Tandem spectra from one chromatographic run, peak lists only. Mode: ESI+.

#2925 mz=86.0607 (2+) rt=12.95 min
Low abundance [up to 15%] | 63.0533; 64.3742; 68.0503; 69.0707; 69.7296; 72.6694; 75.7939; 77.9352; 79.0079; 79.1286; 79.1588; 82.6717; 82.8017; 95.0343
Abundant [over 50%] | 69.0343; 86.0607

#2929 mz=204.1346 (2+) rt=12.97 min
Low abundance [up to 15%] | 126.0553; 138.0550; 187.1074
Less abundant [15 to 50%] | 130.0865; 147.1129; 186.1237
Abundant [over 50%] | 84.0814; 129.1024; 204.1344

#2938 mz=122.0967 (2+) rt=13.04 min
Low abundance [up to 15%] | 79.0553; 122.0971
Abundant [over 50%] | 105.0703

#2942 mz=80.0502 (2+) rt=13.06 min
Low abundance [up to 15%] | 53.0394
Abundant [over 50%] | 80.0502

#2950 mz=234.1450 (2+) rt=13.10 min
Low abundance [up to 15%] | 101.1076; 130.0864; 144.9929; 217.1194
Less abundant [15 to 50%] | 60.0453; 147.1129; 216.1340
Abundant [over 50%] | 84.0814; 129.1024; 234.1449

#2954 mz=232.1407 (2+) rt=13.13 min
Low abundance [up to 15%] | 60.0565; 71.0501; 100.0511; 112.0874; 115.0871; 116.0706; 158.0928; 172.1073; 173.0923; 175.1192; 198.0877; 215.1146
Less abundant [15 to 50%] | 70.0659
Abundant [over 50%] | 232.1405

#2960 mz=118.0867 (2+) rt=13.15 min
Low abundance [up to 15%] | 82.0658
Less abundant [15 to 50%] | 55.0551; 100.0761; 118.0866
Abundant [over 50%] | 72.0816

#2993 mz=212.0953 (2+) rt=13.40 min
Low abundance [up to 15%] | 58.0660; 59.0499; 70.0659; 72.0815; 88.0763; 90.0920; 123.0111; 168.0693; 195.0760; 195.1128
Abundant [over 50%] | 212.0952

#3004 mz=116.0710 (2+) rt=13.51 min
Less abundant [15 to 50%] | 116.0709
Abundant [over 50%] | 70.0659

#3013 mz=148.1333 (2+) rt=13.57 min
Low abundance [up to 15%] | 58.0661; 60.0816; 70.5845; 73.4077; 73.4124; 77.7475; 79.8996; 79.9787; 83.5258; 84.0450; 86.3594; 87.3303; 95.8906; 107.8758; 130.0870; 145.5674; 154.4188
Abundant [over 50%] | 148.1332

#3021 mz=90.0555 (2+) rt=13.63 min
Low abundance [up to 15%] | 58.9307; 70.3087; 73.0850; 73.1696; 73.2430; 73.3049; 73.3230; 76.4755; 76.6574; 77.9391; 79.7856; 79.8082; 80.0051; 83.4584; 86.3586; 90.0560
Less abundant [15 to 50%] | 96.2200
Abundant [over 50%] | 72.0815

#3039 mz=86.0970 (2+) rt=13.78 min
Low abundance [up to 15%] | 58.9371; 69.0343; 69.0706; 70.1088; 70.1639; 73.0185; 73.0593; 73.1625; 76.1233; 76.3170; 76.3225; 77.8059; 77.9425; 79.5480; 79.6486; 91.1066; 100.3615
Abundant [over 50%] | 86.0971

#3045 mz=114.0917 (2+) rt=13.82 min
Low abundance [up to 15%] | 69.0707; 69.9233; 72.8679; 76.0030; 77.9372; 79.0550; 79.3385; 79.3444; 79.3498; 86.3565; 86.5803; 86.7100; 90.7912; 90.8065; 96.0814; 97.0654; 99.8774
Abundant [over 50%] | 114.0917

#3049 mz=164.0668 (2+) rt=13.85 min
Low abundance [up to 15%] | 106.0739
Less abundant [15 to 50%] | 82.0144; 118.0351; 123.0403
Abundant [over 50%] | 100.0248

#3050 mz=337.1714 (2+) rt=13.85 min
Low abundance [up to 15%] | 60.0564; 71.0499; 72.0814; 84.0816; 97.0765; 112.0873; 114.1030; 116.0710; 130.0977; 158.0927; 173.1394; 175.1190; 242.1030; 257.1606; 260.1136; 319.1606
Less abundant [15 to 50%] | 70.0659
Abundant [over 50%] | 337.1715

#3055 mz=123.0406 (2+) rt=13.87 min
Low abundance [up to 15%] | 80.0581; 105.0704; 118.0350
Less abundant [15 to 50%] | 100.0249
Abundant [over 50%] | 106.0736

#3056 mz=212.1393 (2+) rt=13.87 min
Low abundance [up to 15%] | 72.0815; 88.0764; 90.0920; 98.0606; 123.0111; 125.0713; 167.1177; 168.0687
Less abundant [15 to 50%] | 58.0660; 70.0659; 212.1388
Abundant [over 50%] | 195.1129

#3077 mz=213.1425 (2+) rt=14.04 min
Low abundance [up to 15%] | 71.0694; 98.0605; 99.0635; 125.0714; 126.0752; 168.1213
Less abundant [15 to 50%] | 70.0659; 213.1426
Abundant [over 50%] | 196.1162

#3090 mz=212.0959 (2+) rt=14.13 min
Low abundance [up to 15%] | 125.0712; 167.1180; 212.0954
Less abundant [15 to 50%] | 70.0659; 98.0606
Abundant [over 50%] | 195.1130

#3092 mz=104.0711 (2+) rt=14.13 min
Low abundance [up to 15%] | 72.3507; 78.8613; 78.9297; 86.0979; 86.3756; 90.1489; 96.2372; 104.0713; 121.8056
Less abundant [15 to 50%] | 58.0661; 69.0342; 86.0606
Abundant [over 50%] | 87.0447

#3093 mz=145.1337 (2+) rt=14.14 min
Low abundance [up to 15%] | 76.0472; 77.9498; 79.3893; 79.4442; 79.4673; 79.4725; 86.3722; 86.8277; 95.2243; 107.8886; 121.9666; 131.3232; 153.1737; 159.0809
Less abundant [15 to 50%] | 72.0814; 86.0971
Abundant [over 50%] | 128.1071; 145.1333

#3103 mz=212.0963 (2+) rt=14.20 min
Low abundance [up to 15%] | 98.0605; 125.0712; 167.1180; 212.0952
Less abundant [15 to 50%] | 70.0659
Abundant [over 50%] | 195.1129

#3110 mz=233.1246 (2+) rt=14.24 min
Low abundance [up to 15%] | 54.1280; 71.0500; 77.9451; 79.5339; 82.0659; 84.0815; 86.3670; 86.8952; 100.0763; 129.7032; 130.0876; 130.0977; 174.0765; 216.0978
Less abundant [15 to 50%] | 60.0565; 70.0659; 128.0708
Abundant [over 50%] | 233.1245

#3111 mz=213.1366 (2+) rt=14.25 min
Low abundance [up to 15%] | 70.0659; 71.0692; 98.0606; 99.0639; 125.0712; 126.0749; 168.1214
Abundant [over 50%] | 196.1163

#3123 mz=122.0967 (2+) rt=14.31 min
Low abundance [up to 15%] | 79.0549; 103.0548
Abundant [over 50%] | 105.0704

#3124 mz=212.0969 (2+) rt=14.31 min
Low abundance [up to 15%] | 70.0659; 98.0606; 125.0712; 167.1180
Abundant [over 50%] | 195.1130

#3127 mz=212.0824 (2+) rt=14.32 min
Low abundance [up to 15%] | 98.0606; 125.0712; 167.1179
Less abundant [15 to 50%] | 70.0659
Abundant [over 50%] | 195.1130

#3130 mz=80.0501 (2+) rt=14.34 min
Low abundance [up to 15%] | 53.0394
Abundant [over 50%] | 80.0502

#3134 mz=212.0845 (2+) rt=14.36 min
Low abundance [up to 15%] | 98.0606; 122.0966; 125.0712; 167.1180
Less abundant [15 to 50%] | 70.0659
Abundant [over 50%] | 195.1130

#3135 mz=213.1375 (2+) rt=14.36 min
Low abundance [up to 15%] | 70.0659; 71.0693; 98.0606; 99.0638; 125.0712; 126.0749; 168.1214
Abundant [over 50%] | 196.1164

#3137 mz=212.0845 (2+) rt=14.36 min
Low abundance [up to 15%] | 98.0606; 125.0712; 167.1181
Less abundant [15 to 50%] | 70.0659
Abundant [over 50%] | 195.1130

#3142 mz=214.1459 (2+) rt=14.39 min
Low abundance [up to 15%] | 70.0659; 71.0691; 98.0605
Less abundant [15 to 50%] | 214.1448
Abundant [over 50%] | 197.1184

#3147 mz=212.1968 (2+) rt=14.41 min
Low abundance [up to 15%] | 98.0605; 125.0712; 167.1180
Less abundant [15 to 50%] | 70.0659
Abundant [over 50%] | 195.1129

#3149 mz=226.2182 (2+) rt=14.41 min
Low abundance [up to 15%] | 84.0814; 154.0739
Less abundant [15 to 50%] | 70.0659; 125.0712
Abundant [over 50%] | 209.1284

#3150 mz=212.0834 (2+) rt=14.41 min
Low abundance [up to 15%] | 70.0659; 98.0606; 125.0712; 167.1179
Abundant [over 50%] | 195.1130

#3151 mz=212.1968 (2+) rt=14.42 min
Low abundance [up to 15%] | 70.0659; 98.0606; 125.0712; 167.1179
Abundant [over 50%] | 195.1130

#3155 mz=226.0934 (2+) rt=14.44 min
Low abundance [up to 15%] | 98.0605
Less abundant [15 to 50%] | 84.0815; 125.0712; 154.0738
Abundant [over 50%] | 70.0659; 209.1286

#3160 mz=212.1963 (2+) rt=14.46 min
Low abundance [up to 15%] | 98.0606; 125.0713; 167.1181
Less abundant [15 to 50%] | 70.0659
Abundant [over 50%] | 195.1131

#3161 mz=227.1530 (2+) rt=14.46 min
Low abundance [up to 15%] | 84.0815; 85.0848; 125.0712; 126.0748; 154.0733; 155.0772
Less abundant [15 to 50%] | 70.0659; 71.0692
Abundant [over 50%] | 210.1320

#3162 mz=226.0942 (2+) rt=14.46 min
Low abundance [up to 15%] | 84.0814; 154.0737
Less abundant [15 to 50%] | 70.0659; 125.0712
Abundant [over 50%] | 209.1285

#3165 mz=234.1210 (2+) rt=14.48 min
Low abundance [up to 15%] | 58.9283; 64.4074; 70.6874; 82.9208; 83.0046; 83.1766; 83.3318; 86.3523; 96.2137; 102.0668; 107.8666; 146.9446; 217.1069; 229.7960
Abundant [over 50%] | 234.1216

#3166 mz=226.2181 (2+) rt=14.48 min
Low abundance [up to 15%] | 84.0814; 154.0738
Less abundant [15 to 50%] | 70.0659; 125.0711
Abundant [over 50%] | 209.1285

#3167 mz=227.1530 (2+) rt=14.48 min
Low abundance [up to 15%] | 71.0692; 84.0814; 85.0848; 125.0712; 126.0749; 154.0735; 155.0775
Less abundant [15 to 50%] | 70.0659
Abundant [over 50%] | 210.1319

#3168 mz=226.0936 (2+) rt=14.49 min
Low abundance [up to 15%] | 84.0814; 154.0737
Less abundant [15 to 50%] | 70.0659; 125.0712
Abundant [over 50%] | 209.1286

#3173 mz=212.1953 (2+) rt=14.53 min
Low abundance [up to 15%] | 98.0606; 125.0712; 167.1180
Less abundant [15 to 50%] | 70.0659
Abundant [over 50%] | 195.1130

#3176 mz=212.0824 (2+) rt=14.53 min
Low abundance [up to 15%] | 98.0606; 125.0712; 167.1178
Less abundant [15 to 50%] | 70.0659
Abundant [over 50%] | 195.1129

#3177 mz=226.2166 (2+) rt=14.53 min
Low abundance [up to 15%] | 84.0815; 154.0736
Less abundant [15 to 50%] | 70.0659; 125.0712
Abundant [over 50%] | 209.1286

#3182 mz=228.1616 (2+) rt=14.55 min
Low abundance [up to 15%] | 71.0691; 84.0815; 85.0847; 125.0712; 126.0744; 127.0769; 156.0788
Less abundant [15 to 50%] | 70.0659
Abundant [over 50%] | 211.1338; 228.1604

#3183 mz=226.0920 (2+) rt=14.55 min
Low abundance [up to 15%] | 154.0737
Less abundant [15 to 50%] | 70.0659; 84.0815; 125.0712
Abundant [over 50%] | 209.1285

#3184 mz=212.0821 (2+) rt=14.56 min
Low abundance [up to 15%] | 70.0659; 98.0606; 125.0712
Abundant [over 50%] | 195.1130

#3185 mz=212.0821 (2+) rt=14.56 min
Low abundance [up to 15%] | 70.0659; 98.0606; 125.0712
Abundant [over 50%] | 195.1129

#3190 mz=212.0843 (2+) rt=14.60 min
Low abundance [up to 15%] | 70.0659; 98.0605; 125.0712
Abundant [over 50%] | 195.1129

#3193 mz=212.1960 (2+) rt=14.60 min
Low abundance [up to 15%] | 98.0605; 125.0712; 167.1178
Less abundant [15 to 50%] | 70.0659
Abundant [over 50%] | 195.1129

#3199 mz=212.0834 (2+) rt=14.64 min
Low abundance [up to 15%] | 70.0659; 98.0605; 125.0711
Abundant [over 50%] | 195.1129

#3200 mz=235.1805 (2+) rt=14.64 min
Low abundance [up to 15%] | 58.0660
Less abundant [15 to 50%] | 235.1806
Abundant [over 50%] | 86.0971

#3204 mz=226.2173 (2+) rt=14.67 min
Low abundance [up to 15%] | 84.0814; 154.0739
Less abundant [15 to 50%] | 70.0659; 125.0711
Abundant [over 50%] | 209.1285

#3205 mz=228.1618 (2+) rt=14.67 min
Low abundance [up to 15%] | 71.0692; 84.0814; 85.0847; 125.0712; 126.0749; 127.0772; 156.0790; 210.1299
Less abundant [15 to 50%] | 70.0659
Abundant [over 50%] | 211.1339; 228.1604

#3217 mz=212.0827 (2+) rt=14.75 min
Low abundance [up to 15%] | 70.0659; 98.0606; 125.0712
Abundant [over 50%] | 195.1129

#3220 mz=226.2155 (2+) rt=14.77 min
Low abundance [up to 15%] | 154.0739
Less abundant [15 to 50%] | 84.0814; 125.0711
Abundant [over 50%] | 70.0659; 209.1285

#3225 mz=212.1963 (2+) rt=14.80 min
Low abundance [up to 15%] | 98.0606; 125.0712; 167.1179
Less abundant [15 to 50%] | 70.0659
Abundant [over 50%] | 195.1129

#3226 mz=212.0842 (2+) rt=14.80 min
Low abundance [up to 15%] | 125.0712; 167.1179
Less abundant [15 to 50%] | 70.0659; 98.0606
Abundant [over 50%] | 195.1130

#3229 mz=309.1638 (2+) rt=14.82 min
Low abundance [up to 15%] | 56.0505; 81.0342; 82.0656; 86.0970; 111.0445; 130.0865; 164.1068; 212.1286; 225.1233; 238.1074; 256.1184; 274.1284
Less abundant [15 to 50%] | 128.0708; 147.1129; 273.1444; 291.1551
Abundant [over 50%] | 84.0814; 309.1655

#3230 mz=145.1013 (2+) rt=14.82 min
Low abundance [up to 15%] | 60.0453; 69.0707; 72.0452
Abundant [over 50%] | 86.0971; 128.1072

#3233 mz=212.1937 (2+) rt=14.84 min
Low abundance [up to 15%] | 98.0607; 125.0712; 167.1181
Less abundant [15 to 50%] | 70.0659
Abundant [over 50%] | 195.1130

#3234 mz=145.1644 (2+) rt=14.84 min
Low abundance [up to 15%] | 60.0453; 69.0707; 72.0451
Abundant [over 50%] | 86.0971; 128.1072

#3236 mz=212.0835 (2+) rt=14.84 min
Low abundance [up to 15%] | 98.0605; 125.0712; 167.1181
Less abundant [15 to 50%] | 70.0659
Abundant [over 50%] | 195.1130

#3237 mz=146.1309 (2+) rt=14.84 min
Low abundance [up to 15%] | 60.0452; 69.0707; 70.0740; 72.0452; 73.0485; 128.1070
Less abundant [15 to 50%] | 86.0971
Abundant [over 50%] | 87.1003; 129.1107

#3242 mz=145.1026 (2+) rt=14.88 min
Low abundance [up to 15%] | 60.0452; 69.0707; 72.0451
Abundant [over 50%] | 86.0971; 128.1072

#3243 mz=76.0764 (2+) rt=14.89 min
Low abundance [up to 15%] | 76.0765
Abundant [over 50%] | 58.0660

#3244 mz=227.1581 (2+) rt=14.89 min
Low abundance [up to 15%] | 71.0692; 84.0815; 85.0847; 125.0712; 126.0748; 155.0779
Less abundant [15 to 50%] | 70.0659
Abundant [over 50%] | 210.1318; 227.1582

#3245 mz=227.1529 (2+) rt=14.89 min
Low abundance [up to 15%] | 84.0814; 85.0847; 125.0711; 126.0746; 154.0737; 155.0774
Less abundant [15 to 50%] | 70.0659; 71.0692
Abundant [over 50%] | 210.1318

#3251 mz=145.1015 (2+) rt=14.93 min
Low abundance [up to 15%] | 69.0706
Less abundant [15 to 50%] | 72.0451
Abundant [over 50%] | 86.0971; 128.1071

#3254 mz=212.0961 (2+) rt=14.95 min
Low abundance [up to 15%] | 98.0606; 125.0711; 167.1181
Less abundant [15 to 50%] | 70.0659
Abundant [over 50%] | 195.1129

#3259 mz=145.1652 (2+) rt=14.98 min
Low abundance [up to 15%] | 60.0452; 69.0706; 72.0451
Abundant [over 50%] | 86.0971; 128.1071

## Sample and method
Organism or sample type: Homo sapiens
MS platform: Thermo Q Exactive HF hybrid Orbitrap
Time: infancy
Material: feces
Clinical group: peanut allergic
Run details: chromatography: HILIC; SeQuant ZIC-pHILIC (150 x 2.1 mm,5um); allergic infant: Allergic infant
Title: Stool global metabolite levels in peanut allergy (Part 2)
Repository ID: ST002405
